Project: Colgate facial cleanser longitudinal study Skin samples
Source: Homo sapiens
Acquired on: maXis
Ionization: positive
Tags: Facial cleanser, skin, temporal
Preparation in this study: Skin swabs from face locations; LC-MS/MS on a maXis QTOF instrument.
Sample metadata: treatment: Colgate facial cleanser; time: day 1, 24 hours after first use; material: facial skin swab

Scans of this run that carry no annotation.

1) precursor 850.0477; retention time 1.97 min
"148.059","6"  "221.949","4"  "291.070","5"  "295.131","5"
"297.938","7"  "357.939","4"  "359.942","8"  "368.983","4"
"431.969","10"  "439.992","5"  "451.947","4"  "460.995","5"
"469.975","7"  "489.173","4"  "543.955","6"  "563.974","8"
"655.977","11"  "675.984","10"  "808.006","100"  "808.991","15"
"810.013","6"  "850.046","42"

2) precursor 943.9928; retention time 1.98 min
"263.981","5"  "291.085","12"  "293.179","6"  "309.172","6"
"379.090","8"  "395.140","6"  "397.154","5"  "429.116","8"
"435.113","7"  "472.968","5"  "497.110","9"  "551.140","3"
"559.056","4"  "577.472","6"  "654.230","6"  "656.351","3"
"657.160","4"  "657.960","6"  "677.069","6"  "685.483","6"
"944.000","100"

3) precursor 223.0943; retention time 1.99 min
"119.048","9"  "141.953","10"  "183.975","11"  "199.065","8"
"206.113","2"  "219.015","7"  "223.092","100"

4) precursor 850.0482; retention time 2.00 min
"223.074","4"  "227.926","4"  "228.922","4"  "230.930","4"
"245.937","6"  "287.999","3"  "321.954","3"  "431.948","4"
"449.965","4"  "451.957","6"  "487.117","4"  "501.158","3"
"531.194","3"  "543.971","3"  "563.977","3"  "655.971","5"
"675.982","17"  "676.992","4"  "695.994","6"  "808.002","100"
"809.007","22"  "850.055","24"

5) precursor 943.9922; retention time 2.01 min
"247.940","11"  "279.048","6"  "283.099","10"  "291.080","5"
"295.019","7"  "321.114","5"  "325.117","6"  "343.115","10"
"392.966","5"  "433.080","5"  "480.468","2"  "481.101","9"
"492.172","4"  "501.152","7"  "501.277","2"  "544.946","8"
"583.032","5"  "651.314","4"  "711.199","10"  "905.181","3"
"941.412","5"  "943.995","100"

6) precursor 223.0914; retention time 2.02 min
"83.086","12"  "151.151","5"  "177.053","9"  "223.095","100"

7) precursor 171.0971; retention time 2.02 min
"125.089","5"  "130.008","18"  "171.099","100"

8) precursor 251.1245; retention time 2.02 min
"131.022","67"  "133.100","52"  "155.978","62"  "185.004","75"
"209.033","63"  "211.117","56"  "227.019","44"  "227.103","100"

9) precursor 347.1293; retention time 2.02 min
"116.033","13"  "133.067","11"  "137.058","10"  "149.131","9"
"170.065","13"  "185.031","9"  "185.079","100"  "186.098","12"
"197.119","15"  "209.080","13"  "211.072","7"  "212.986","13"
"221.084","11"  "237.096","13"  "251.091","8"  "291.087","10"
"293.114","7"  "293.212","9"  "309.086","7"  "311.255","10"
"345.249","11"  "347.132","7"

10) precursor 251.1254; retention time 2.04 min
"135.082","86"  "158.022","21"  "161.057","65"  "179.143","69"
"183.137","89"  "187.035","22"  "191.177","100"  "217.117","62"
"227.016","53"

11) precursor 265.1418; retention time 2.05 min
"118.072","21"  "120.079","19"  "135.084","28"  "135.116","21"
"139.071","27"  "144.090","23"  "145.064","27"  "150.138","18"
"155.108","14"  "183.116","23"  "193.090","23"  "198.125","21"
"203.098","15"  "206.074","27"  "211.104","20"  "219.159","34"
"233.035","26"  "235.050","19"  "246.198","25"  "248.137","25"
"249.117","37"  "265.146","100"

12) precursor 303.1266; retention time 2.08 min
"121.061","14"  "137.060","100"  "138.062","12"  "161.094","13"
"179.068","7"  "241.068","18"  "268.120","20"  "284.173","6"
"285.103","7"  "285.227","15"

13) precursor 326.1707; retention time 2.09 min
"166.045","9"  "168.077","9"  "169.061","6"  "169.083","8"
"181.204","6"  "203.120","6"  "221.139","6"  "229.197","6"
"245.062","7"  "267.118","7"  "267.268","7"  "279.230","8"
"280.164","13"  "281.165","17"  "283.262","6"  "284.295","6"
"285.275","6"  "297.067","7"  "301.916","8"  "308.149","11"
"309.241","8"  "326.174","100"

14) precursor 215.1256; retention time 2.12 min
"155.110","6"  "197.116","12"  "199.099","5"  "215.124","100"

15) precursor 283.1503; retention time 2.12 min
"101.061","12"  "154.122","10"  "162.090","10"  "195.173","8"
"200.972","3"  "201.004","7"  "223.093","2"  "225.112","10"
"225.222","7"  "233.223","3"  "243.236","9"  "261.245","8"
"266.223","9"  "281.130","9"  "283.149","100"

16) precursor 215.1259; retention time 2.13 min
"193.081","6"  "199.100","8"  "213.072","4"  "215.125","100"

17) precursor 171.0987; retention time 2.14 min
"108.092","12"  "171.101","100"

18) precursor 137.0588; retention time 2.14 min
"94.041","12"  "137.058","100"

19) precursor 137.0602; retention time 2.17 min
"137.056","100"  "137.079","12"

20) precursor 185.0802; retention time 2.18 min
"98.966","5"  "125.064","12"  "127.020","8"  "140.967","7"
"153.055","28"  "154.062","9"  "169.120","7"  "170.057","14"
"185.078","100"

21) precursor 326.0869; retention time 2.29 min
"97.102","30"  "116.066","14"  "137.127","14"  "165.093","9"
"208.057","12"  "214.116","6"  "222.080","14"  "232.067","13"
"234.069","18"  "239.154","11"  "250.069","14"  "263.183","16"
"265.121","16"  "267.107","14"  "280.159","9"  "285.285","13"
"286.279","12"  "289.171","13"  "296.076","15"  "324.154","24"
"324.217","14"  "326.088","100"

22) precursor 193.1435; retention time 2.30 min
"109.067","12"  "113.066","7"  "117.091","100"  "118.089","7"
"122.036","15"  "135.079","9"  "147.044","12"  "152.074","7"
"158.084","11"  "159.094","10"  "161.065","13"  "165.088","17"
"166.100","7"  "170.963","10"  "175.140","15"  "176.098","13"
"176.138","12"  "193.146","34"

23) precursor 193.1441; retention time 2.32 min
"107.057","29"  "117.088","100"  "135.081","16"  "152.038","38"
"168.969","29"

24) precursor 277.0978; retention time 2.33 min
"126.083","11"  "131.004","19"  "185.134","6"  "215.779","5"
"217.118","12"  "229.073","18"  "231.092","10"  "235.142","7"
"237.125","10"  "243.160","8"  "249.099","17"  "257.209","9"
"259.158","12"  "261.232","6"  "273.022","12"  "275.200","16"
"277.099","100"

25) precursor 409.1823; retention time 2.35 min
"140.054","5"  "171.061","7"  "207.100","12"  "209.077","6"
"222.119","5"  "239.038","7"  "241.127","7"  "295.031","5"
"303.189","7"  "305.117","5"  "311.197","6"  "317.190","9"
"333.125","10"  "348.141","5"  "349.170","7"  "353.091","5"
"354.078","6"  "357.263","5"  "363.192","5"  "376.111","5"
"407.214","6"  "409.188","100"

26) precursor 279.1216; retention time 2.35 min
"95.080","87"  "121.101","100"  "161.095","51"  "163.152","64"
"191.085","60"  "207.128","84"  "229.010","83"  "243.164","93"
"249.099","43"  "261.182","64"  "261.217","57"  "262.022","87"
"273.132","66"

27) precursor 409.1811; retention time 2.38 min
"187.084","17"  "196.112","13"  "224.064","7"  "249.118","14"
"320.196","10"  "325.072","11"  "348.004","16"  "359.249","19"
"362.047","9"  "367.184","14"  "369.136","15"  "372.058","26"
"377.164","5"  "393.206","20"  "409.177","100"

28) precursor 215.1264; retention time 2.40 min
"95.091","7"  "174.060","13"  "174.106","17"  "175.971","5"
"197.109","14"  "197.155","9"  "215.128","100"

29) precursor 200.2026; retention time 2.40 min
"97.063","15"  "114.944","9"  "140.140","4"  "153.053","12"
"157.999","12"  "159.972","13"  "173.114","12"  "178.104","15"
"181.159","14"  "200.202","100"

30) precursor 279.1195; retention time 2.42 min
"86.097","5"  "97.032","11"  "115.075","7"  "203.089","5"
"204.073","8"  "217.121","7"  "221.193","9"  "223.035","8"
"239.195","11"  "243.122","13"  "243.156","6"  "251.093","8"
"263.108","6"  "270.996","8"  "272.910","11"  "277.095","8"
"277.189","6"  "279.122","100"

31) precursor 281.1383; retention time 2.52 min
"86.097","26"  "95.084","64"  "153.097","28"  "157.064","25"
"173.099","20"  "195.176","30"  "199.115","36"  "207.040","34"
"229.122","19"  "258.203","18"  "265.142","100"  "265.182","26"
"271.133","35"  "277.931","9"  "279.118","30"  "279.189","26"

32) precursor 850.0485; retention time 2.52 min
"197.083","7"  "199.111","7"  "227.926","6"  "234.963","8"
"237.947","7"  "239.034","7"  "245.942","7"  "246.992","6"
"267.117","6"  "299.925","11"  "351.147","7"  "357.951","7"
"451.949","6"  "563.970","8"  "583.151","6"  "584.991","7"
"655.980","8"  "675.986","19"  "767.254","6"  "808.006","100"
"808.998","20"  "850.052","54"

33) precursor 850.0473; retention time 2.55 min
"173.992","7"  "175.984","4"  "240.926","5"  "246.917","5"
"249.119","8"  "288.002","4"  "304.053","6"  "325.126","4"
"388.982","4"  "451.960","5"  "481.952","4"  "483.194","5"
"523.961","6"  "543.949","11"  "583.980","4"  "595.036","7"
"605.217","8"  "675.983","18"  "808.000","100"  "808.988","15"
"810.995","5"  "850.046","37"

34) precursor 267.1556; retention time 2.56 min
"99.053","2"  "123.082","3"  "149.133","2"  "157.062","2"
"159.078","2"  "161.095","3"  "166.095","3"  "170.072","5"
"173.064","3"  "187.072","3"  "192.070","2"  "192.107","3"
"199.070","3"  "205.087","3"  "205.123","3"  "207.055","2"
"213.160","2"  "231.105","2"  "234.090","3"  "249.112","63"
"250.118","17"  "267.157","100"

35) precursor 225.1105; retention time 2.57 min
"99.042","28"  "119.083","26"  "125.018","6"  "143.101","19"
"147.111","28"  "153.093","31"  "163.039","17"  "165.084","23"
"165.121","27"  "166.167","40"  "166.836","12"  "167.068","9"
"173.134","21"  "179.112","14"  "207.140","21"  "208.145","26"
"209.146","42"  "223.088","11"  "225.114","100"

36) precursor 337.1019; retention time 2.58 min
"107.048","33"  "127.874","26"  "127.941","27"  "141.074","58"
"165.039","41"  "167.072","88"  "170.138","96"  "185.091","93"
"201.094","97"  "209.152","81"  "234.163","59"  "237.108","70"
"265.116","63"  "273.065","36"  "281.104","67"  "296.108","100"
"297.088","27"  "313.150","47"  "321.132","25"  "321.174","66"

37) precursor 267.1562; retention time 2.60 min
"143.983","1"  "147.125","2"  "159.080","2"  "160.083","3"
"171.081","1"  "184.984","1"  "185.112","1"  "193.087","1"
"193.128","1"  "199.069","1"  "204.075","3"  "207.109","1"
"213.115","3"  "219.101","1"  "230.154","1"  "231.097","2"
"249.111","46"  "249.150","7"  "250.111","6"  "250.146","1"
"265.136","1"  "267.155","100"

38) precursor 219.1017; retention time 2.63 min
"99.048","11"  "121.099","9"  "137.062","8"  "159.104","7"
"169.062","8"  "174.068","15"  "175.078","7"  "185.046","7"
"187.078","8"  "188.083","9"  "189.092","8"  "191.072","6"
"191.109","7"  "201.005","5"  "201.089","14"  "219.104","100"

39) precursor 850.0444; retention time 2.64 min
"175.992","10"  "177.983","5"  "181.050","11"  "194.089","5"
"206.054","6"  "207.919","6"  "228.911","7"  "276.148","8"
"291.201","5"  "327.083","5"  "452.944","5"  "459.166","6"
"549.131","6"  "563.146","7"  "605.228","12"  "655.936","11"
"675.989","30"  "808.004","100"  "809.003","28"  "810.015","9"
"833.342","6"  "850.042","45"

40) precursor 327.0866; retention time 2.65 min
"87.042","5"  "91.057","7"  "99.043","6"  "105.033","5"
"163.038","12"  "163.060","5"  "163.145","5"  "175.038","100"
"176.045","15"  "189.060","6"  "207.141","5"  "211.077","8"
"225.115","5"  "231.179","5"  "247.132","8"  "267.270","5"
"279.108","5"  "289.071","6"  "292.121","5"  "309.060","5"
"325.160","7"  "327.089","58"

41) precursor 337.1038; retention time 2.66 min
"128.076","10"  "133.109","10"  "158.994","9"  "159.082","16"
"181.053","8"  "189.005","10"  "207.106","10"  "209.144","9"
"223.110","16"  "249.142","10"  "251.051","9"  "259.165","10"
"277.140","11"  "280.121","8"  "303.148","12"  "309.047","11"
"317.168","9"  "321.122","9"  "335.117","18"  "335.176","10"
"335.206","12"  "337.099","100"

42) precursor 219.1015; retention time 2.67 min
"109.026","20"  "129.061","19"  "157.055","6"  "158.064","20"
"159.083","14"  "172.991","12"  "174.067","28"  "175.083","15"
"188.075","19"  "189.091","20"  "191.102","17"  "201.086","11"
"219.099","100"

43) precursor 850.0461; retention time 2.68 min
"155.989","5"  "175.995","5"  "227.923","4"  "228.915","5"
"236.976","4"  "237.975","5"  "246.916","5"  "249.120","4"
"287.125","4"  "297.169","6"  "325.166","4"  "359.957","4"
"391.915","4"  "411.947","7"  "431.958","5"  "544.946","5"
"549.152","4"  "605.218","12"  "655.972","4"  "675.981","10"
"808.006","100"  "809.002","23"

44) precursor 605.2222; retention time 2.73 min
"150.101","5"  "151.038","5"  "167.068","11"  "189.051","10"
"214.051","5"  "249.095","6"  "287.054","6"  "293.134","4"
"307.153","6"  "323.145","14"  "335.052","5"  "337.099","5"
"349.088","8"  "355.152","6"  "397.121","7"  "415.155","5"
"439.093","5"  "443.166","5"  "445.178","7"  "459.138","5"
"472.100","7"  "605.226","100"

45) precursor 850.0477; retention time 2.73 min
"175.989","5"  "178.045","6"  "181.050","10"  "208.145","7"
"248.900","5"  "248.920","5"  "256.970","5"  "289.069","6"
"299.144","5"  "452.959","9"  "454.121","6"  "543.970","13"
"550.157","7"  "563.140","8"  "563.967","8"  "605.217","13"
"608.165","5"  "655.974","6"  "675.980","13"  "808.002","100"
"808.989","8"  "850.046","41"

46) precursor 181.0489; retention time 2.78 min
"98.033","5"  "115.962","3"  "171.060","4"  "181.047","100"

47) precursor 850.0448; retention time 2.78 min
"129.051","8"  "175.993","14"  "179.037","8"  "197.083","9"
"248.920","9"  "279.013","8"  "299.915","8"  "309.924","7"
"325.152","7"  "359.954","9"  "411.942","9"  "441.992","7"
"563.961","10"  "583.970","8"  "675.978","22"  "676.975","9"
"693.997","9"  "808.001","100"  "808.983","16"  "809.017","13"
"810.042","8"  "850.049","42"

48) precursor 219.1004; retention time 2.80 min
"154.991","11"  "173.113","18"  "174.066","5"  "183.100","19"
"201.124","21"  "217.077","10"  "219.098","100"

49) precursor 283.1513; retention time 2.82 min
"99.047","10"  "107.085","6"  "122.028","6"  "123.041","11"
"139.072","7"  "153.131","6"  "163.144","8"  "181.051","10"
"183.098","9"  "204.071","7"  "204.949","5"  "213.184","7"
"215.145","7"  "217.153","7"  "229.123","8"  "265.065","9"
"265.150","17"  "267.117","6"  "267.149","8"  "281.123","7"
"281.142","9"  "283.147","100"

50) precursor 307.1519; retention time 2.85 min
"151.041","7"  "173.127","4"  "176.099","4"  "181.043","3"
"187.087","7"  "191.115","7"  "195.064","5"  "217.013","6"
"226.087","6"  "227.202","3"  "249.152","4"  "264.158","4"
"266.090","4"  "271.146","8"  "283.051","5"  "285.070","4"
"288.157","5"  "291.146","3"  "301.172","4"  "305.097","4"
"305.130","3"  "307.149","100"

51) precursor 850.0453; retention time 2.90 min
"167.069","8"  "227.933","8"  "237.118","7"  "245.935","7"
"246.927","8"  "267.118","9"  "297.112","8"  "299.926","11"
"301.104","9"  "317.179","6"  "411.288","7"  "441.195","7"
"480.026","7"  "519.141","6"  "523.959","8"  "541.967","7"
"583.973","7"  "675.984","17"  "676.978","7"  "808.008","100"
"809.015","18"  "850.051","26"

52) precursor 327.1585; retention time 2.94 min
"119.088","14"  "123.079","13"  "137.061","30"  "161.058","18"
"161.137","17"  "162.095","16"  "163.073","54"  "168.075","15"
"181.050","21"  "187.076","17"  "195.098","15"  "205.097","21"
"205.125","17"  "206.135","14"  "216.064","14"  "225.106","25"
"267.163","14"  "267.257","27"  "285.274","32"  "295.128","67"
"325.195","68"  "327.154","100"

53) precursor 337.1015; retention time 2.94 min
"96.086","33"  "115.038","75"  "153.088","66"  "223.955","63"
"235.125","37"  "237.134","52"  "239.164","38"  "257.245","35"
"275.118","51"  "277.133","31"  "277.159","49"  "279.089","51"
"290.177","43"  "291.271","50"  "301.166","69"  "303.142","56"
"317.151","33"  "320.296","70"  "332.112","38"  "335.140","69"
"335.190","100"  "335.224","65"

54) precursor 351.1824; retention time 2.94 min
"120.081","10"  "147.052","10"  "167.106","12"  "171.075","19"
"189.043","6"  "210.960","11"  "232.094","7"  "252.081","9"
"267.161","10"  "293.170","10"  "307.076","9"  "319.116","7"
"325.147","8"  "327.154","7"  "329.090","13"  "331.106","12"
"332.183","11"  "333.162","6"  "335.204","11"  "349.102","9"
"349.191","9"  "351.180","100"

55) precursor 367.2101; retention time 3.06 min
"159.071","6"  "167.074","7"  "183.096","6"  "185.111","9"
"197.090","8"  "211.095","9"  "218.129","20"  "227.125","9"
"236.140","45"  "237.101","8"  "237.138","9"  "249.149","10"
"278.086","13"  "279.093","8"  "279.170","11"  "279.191","7"
"326.021","13"  "331.186","9"  "349.204","10"  "365.134","8"
"365.185","27"  "367.205","100"

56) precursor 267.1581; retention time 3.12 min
"95.089","8"  "147.078","6"  "155.109","7"  "167.110","8"
"168.109","6"  "171.116","6"  "183.107","5"  "187.103","7"
"190.117","7"  "191.061","6"  "192.104","6"  "198.121","8"
"203.179","7"  "207.139","8"  "209.115","27"  "216.973","5"
"223.118","6"  "249.114","20"  "249.151","18"  "263.078","8"
"265.146","7"  "267.155","100"

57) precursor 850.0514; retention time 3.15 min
"101.060","5"  "181.050","7"  "245.936","5"  "319.944","6"
"337.943","5"  "371.031","4"  "384.234","4"  "412.134","4"
"431.949","6"  "434.054","5"  "441.235","4"  "461.177","4"
"474.951","4"  "528.303","4"  "543.959","5"  "563.980","4"
"675.995","5"  "807.996","100"  "808.988","10"  "809.015","10"
"809.992","8"  "850.052","34"

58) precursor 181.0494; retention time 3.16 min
"181.047","100"  "181.073","7"  "181.117","14"  "181.190","3"

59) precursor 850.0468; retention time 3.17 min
"181.050","5"  "206.992","3"  "225.932","4"  "228.905","4"
"236.953","4"  "245.949","5"  "249.898","4"  "287.060","4"
"299.934","8"  "308.161","4"  "330.053","4"  "340.931","6"
"348.974","4"  "370.066","4"  "387.149","4"  "471.956","3"
"563.975","7"  "656.988","6"  "675.976","14"  "807.999","100"
"808.997","10"  "809.995","4"

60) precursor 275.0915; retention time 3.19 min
"99.043","12"  "107.047","45"  "127.041","17"  "155.030","10"
"161.098","13"  "169.048","30"  "199.067","13"  "201.129","13"
"213.074","11"  "217.090","9"  "257.240","12"  "273.102","5"
"273.157","6"  "275.088","100"

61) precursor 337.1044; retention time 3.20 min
"145.091","14"  "149.089","12"  "153.079","14"  "181.047","8"
"183.104","13"  "191.105","23"  "202.096","11"  "203.097","16"
"205.093","9"  "221.118","15"  "223.025","12"  "239.123","9"
"247.128","20"  "274.101","11"  "279.123","15"  "283.145","12"
"301.167","14"  "302.169","11"  "313.097","14"  "335.142","16"
"335.183","63"  "337.104","100"

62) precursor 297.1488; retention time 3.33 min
"99.042","11"  "107.050","11"  "115.075","9"  "133.063","40"
"137.098","10"  "141.072","9"  "143.014","9"  "177.098","13"
"201.160","11"  "207.095","9"  "211.071","13"  "221.080","10"
"233.222","10"  "237.086","14"  "239.114","11"  "239.236","30"
"257.239","21"  "260.139","11"  "279.134","100"  "280.144","21"
"281.245","10"  "295.149","16"

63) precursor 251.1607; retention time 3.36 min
"81.068","12"  "91.052","10"  "93.069","10"  "122.094","8"
"158.071","10"  "163.037","10"  "169.055","10"  "173.119","10"
"176.991","11"  "191.108","7"  "205.081","6"  "221.281","2"
"233.156","7"  "234.062","7"  "251.164","100"
